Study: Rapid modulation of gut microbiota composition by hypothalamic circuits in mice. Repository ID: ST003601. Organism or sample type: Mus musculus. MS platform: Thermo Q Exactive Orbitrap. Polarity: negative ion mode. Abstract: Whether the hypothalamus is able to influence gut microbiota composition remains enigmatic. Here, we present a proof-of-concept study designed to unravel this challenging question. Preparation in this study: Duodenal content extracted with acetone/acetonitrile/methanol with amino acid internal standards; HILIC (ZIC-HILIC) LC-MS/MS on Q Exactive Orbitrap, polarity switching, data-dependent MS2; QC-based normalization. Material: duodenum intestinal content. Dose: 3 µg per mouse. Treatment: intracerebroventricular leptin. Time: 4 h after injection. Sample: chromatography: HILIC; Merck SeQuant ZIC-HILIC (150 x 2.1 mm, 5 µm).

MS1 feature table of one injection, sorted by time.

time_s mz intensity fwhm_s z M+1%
1095 113.0564 5.3e4 32 - -
1095 213.8837 2.5e4 19 - -
1095 145.0882 2.1e4 23 - -
1098 90.9820 3.3e5 10 - -
1098 216.1357 1.7e5 13 - -
1098 201.1251 2.7e4 19 - -
1105 228.9991 1.6e5 84 - -
1108 246.1458 3.3e5 13 - -
1108 314.1331 6.5e4 13 - -
1108 142.0520 3.6e4 45 - -
1108 187.9351 2.8e4 55 - -
1108 220.9624 2.8e4 29 - -
1115 90.9806 3.3e5 26 - -
1115 202.1206 6.5e4 13 - -
1115 136.9111 4.9e4 154 - -
1115 172.9424 3.9e4 26 - -
1115 61.9900 3.6e4 45 - -
1118 68.9958 4.2e5 13 - -
1118 260.1363 1.6e5 13 - -
1118 164.0727 1.1e5 138 - -
1118 74.0249 4.1e4 84 - -
1118 128.8793 2.9e4 16 - -
1121 181.9481 7.2e4 48 - -
1121 514.2835 6.6e4 61 - -
1121 142.9973 5.4e4 190 - -
1121 113.0257 4.6e4 71 - -
1121 264.9342 3.9e4 23 - -
1121 394.8910 3.7e4 84 - -
1121 213.9173 2.1e4 29 - -
1124 128.9609 2.5e5 987 - -
1124 229.0048 7.2e4 68 - -
1124 188.9502 6.6e4 80 - -
1124 208.9741 3.7e4 132 - -
1128 90.9821 2.8e5 26 - -
1128 193.0362 4.6e4 19 - -
1128 302.9417 2.5e4 39 - -
1131 138.8614 5.1e4 52 - -
1134 71.0139 1.9e5 428 - -
1134 154.0587 5.5e4 158 - -
1134 147.9713 2.9e4 58 - -
